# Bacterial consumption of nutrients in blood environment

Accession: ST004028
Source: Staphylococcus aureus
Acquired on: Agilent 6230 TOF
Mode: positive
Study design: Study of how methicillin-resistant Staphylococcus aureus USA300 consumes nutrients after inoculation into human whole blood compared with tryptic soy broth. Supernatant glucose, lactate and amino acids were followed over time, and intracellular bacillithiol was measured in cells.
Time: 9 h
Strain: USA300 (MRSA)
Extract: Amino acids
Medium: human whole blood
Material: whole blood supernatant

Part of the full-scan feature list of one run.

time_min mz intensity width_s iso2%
15.77 262.093 1.3e4 25 -
15.77 294.014 1.3e4 38 -
15.77 149.579 1.2e4 135 -
15.77 171.081 1.1e4 10 -
15.77 246.121 1.1e4 82 -
15.77 302.970 1.0e4 90 -
15.77 276.085 8.2e3 35 -
15.77 362.005 6.5e3 18 -
15.78 321.026 6.7e3 9 -
15.78 520.338 6.5e3 25 -
15.80 216.079 9.2e3 16 -
15.82 115.044 3.1e4 114 -
15.82 249.089 1.1e4 17 -
15.82 147.002 7.9e3 15 -
15.83 251.111 9.4e3 11 -
15.83 219.058 8.1e3 80 -
15.85 76.036 1.8e4 53 -
15.85 307.119 1.0e4 6 -
15.85 171.075 1.0e4 16 -
15.85 345.015 7.6e3 37 -
15.85 192.097 7.5e3 32 -
15.85 133.559 6.9e3 136 -
15.87 182.100 2.1e4 6 -
15.87 175.029 1.2e4 11 -
15.87 232.102 1.0e4 21 -
15.88 235.165 6.6e3 9 -
15.90 305.113 1.2e4 14 -
15.90 337.054 9.9e3 27 -
15.90 204.032 7.1e3 28 -
15.92 287.079 8.2e3 10 -
15.92 321.029 7.7e3 12 -
15.93 262.086 1.2e4 5 -
15.93 313.999 8.4e3 9 -
15.93 352.961 7.4e3 32 -
15.95 271.099 1.6e4 10 -
15.95 291.095 1.1e4 128 -
15.97 199.013 2.9e4 333 -
15.97 203.058 1.7e4 19 -
15.97 335.036 1.1e4 221 -
15.97 189.063 7.0e3 6 -
16.00 337.050 1.1e4 12 -
16.00 319.136 7.6e3 25 -
16.02 115.080 1.3e4 36 -
16.02 305.109 1.3e4 23 -
16.02 232.107 9.7e3 8 -
16.03 287.083 9.4e3 31 -
16.03 178.119 8.9e3 8 -
16.03 399.248 7.9e3 26 -
16.03 204.027 7.4e3 14 -
16.05 223.094 1.2e4 11 -
16.05 249.086 9.3e3 6 -
16.05 276.085 8.2e3 19 -
16.07 262.081 9.1e3 10 -
16.07 219.131 7.2e3 14 -
16.08 182.102 2.3e4 8 -
16.10 84.995 1.3e4 7 -
16.12 144.119 1.5e4 118 -
16.12 352.958 7.5e3 21 -
16.13 233.056 1.7e4 13 -
16.13 337.055 1.1e4 14 -
16.13 235.100 9.4e3 8 -
16.13 369.063 7.8e3 10 -
16.15 293.107 1.8e4 128 -
16.17 228.096 2.5e4 12 -
16.17 315.022 8.6e3 7 -
16.17 319.138 7.4e3 17 -
16.18 171.074 1.2e4 13 -
16.18 203.100 9.7e3 18 -
16.18 252.992 8.6e3 31 -
16.20 232.104 1.0e4 14 -
16.20 276.995 7.0e3 65 -
16.22 241.095 3.4e4 30 -
16.23 159.007 1.9e4 46 -
16.25 237.103 1.2e4 17 -
16.25 216.081 8.1e3 18 -
16.25 520.342 7.3e3 84 -
16.25 276.215 6.6e3 31 -
16.27 262.088 1.1e4 14 -
16.27 277.098 8.0e3 28 -
16.27 199.126 7.6e3 60 -
16.28 223.089 1.2e4 15 -
16.30 219.139 6.8e3 10 -
16.32 313.999 9.7e3 40 -
16.32 272.093 9.4e3 28 -
16.32 189.057 7.8e3 13 -
16.32 399.248 7.1e3 17 -
16.32 369.064 7.0e3 5 -
16.33 84.994 1.3e4 12 -
16.33 285.097 1.0e4 20 -
16.33 352.955 6.7e3 5 -
16.35 203.063 1.8e4 20 -
16.35 273.078 9.3e3 14 -
16.35 276.081 8.4e3 32 -
16.35 254.103 7.3e3 11 -
16.37 175.028 9.0e3 52 -
16.38 215.108 1.6e4 53 -
16.40 56.975 1.2e4 170 -
16.40 251.108 8.7e3 9 -
16.40 362.980 7.6e3 29 -
16.42 322.185 1.8e4 39 -
16.42 287.092 1.2e4 13 -
16.43 307.115 9.8e3 11 -
16.43 394.993 9.1e3 105 -
16.45 233.055 1.5e4 20 -
16.45 249.090 1.0e4 22 -
16.47 144.118 1.5e4 24 -
16.48 199.076 8.5e3 6 -
16.50 200.006 1.8e4 33 -
16.50 236.086 7.7e3 9 -
16.52 241.108 3.3e4 10 -
16.52 205.052 1.3e4 20 -
16.52 313.996 9.8e3 15 -
16.52 399.245 7.4e3 38 -
16.52 189.059 7.1e3 7 -
16.52 192.100 6.7e3 26 -
16.52 315.163 6.6e3 36 -
16.53 115.043 2.9e4 12 -
16.53 172.033 9.9e3 8 -
16.53 251.112 9.6e3 12 -
16.53 276.085 8.7e3 7 -
16.55 232.105 1.0e4 15 -
16.55 204.027 7.8e3 16 -
16.55 159.070 6.5e3 6 -
16.57 200.049 1.2e4 26 -
16.57 319.138 6.9e3 12 -
16.58 273.081 9.0e3 7 -
16.60 112.553 1.2e4 38 -
16.60 248.079 1.1e4 12 -
16.60 316.977 7.6e3 133 -
16.62 127.068 3.0e4 10 -
16.62 215.109 1.6e4 17 -
16.62 189.063 6.9e3 18 -
16.63 127.031 3.3e4 10 -
16.63 339.208 7.0e3 75 -
16.65 84.995 1.3e4 7 -
16.65 104.062 7.9e3 31 -
16.68 279.090 1.3e4 64 -
16.68 315.030 9.1e3 25 -
16.68 147.001 6.9e3 34 -
16.70 182.107 2.2e4 9 -
16.70 199.128 8.4e3 15 -
16.70 219.134 7.7e3 7 -
16.72 159.005 1.9e4 22 -
16.72 272.097 9.1e3 28 -
16.72 369.066 6.7e3 27 -
16.73 142.073 8.8e3 9 -
16.73 319.134 7.4e3 9 -
16.75 524.381 6.8e3 324 -
16.77 337.054 1.0e4 33 -
16.78 277.100 8.2e3 30 -
16.78 252.994 7.1e3 26 -
16.80 182.104 2.4e4 78 -
16.80 254.102 7.2e3 18 -
16.83 241.093 3.3e4 5 -
16.83 237.105 1.5e4 31 -
16.85 322.186 1.8e4 19 -
16.85 273.076 9.4e3 8 -
16.85 302.971 8.3e3 44 -
16.87 233.055 1.7e4 10 -
16.87 146.575 6.6e3 22 -
16.88 203.062 1.8e4 40 -
16.88 204.125 7.7e3 36 -
16.88 352.955 7.1e3 13 -
16.90 112.553 1.4e4 44 -
16.92 159.009 2.0e4 12 -
16.92 313.998 1.1e4 41 -
16.92 189.063 7.5e3 34 -
16.92 113.050 7.1e3 17 -
16.93 178.122 9.3e3 77 -
16.95 159.077 6.8e3 6 -
16.97 223.095 1.5e4 39 -
16.97 199.079 9.7e3 16 -
16.97 369.068 6.9e3 21 -
16.98 182.991 2.0e4 401 -
16.98 196.094 1.6e4 91 -
16.98 272.096 9.1e3 13 -
17.00 262.087 1.2e4 54 -
17.02 127.068 3.1e4 27 -
17.02 216.081 8.1e3 24 -
17.02 113.047 7.3e3 12 -
17.02 281.124 6.5e3 4 -
17.03 241.091 3.3e4 13 -
17.03 240.117 6.5e3 39 -
17.05 104.100 1.4e4 7 -
17.05 199.082 9.7e3 22 -
17.05 272.100 8.7e3 15 -
17.07 204.024 7.8e3 20 -
17.08 248.082 1.2e4 63 -
17.08 170.076 1.2e4 38 -
17.10 84.995 1.3e4 26 -
17.10 205.052 1.2e4 21 -
17.12 200.050 1.3e4 50 -
17.13 127.031 3.5e4 27 -
17.13 228.096 2.7e4 40 -
17.13 273.078 8.7e3 7 -
17.13 212.100 8.0e3 19 -
17.15 171.078 1.2e4 48 -
17.15 236.105 8.1e3 7 -
17.15 104.062 6.6e3 6 -
17.17 322.189 1.7e4 6 -
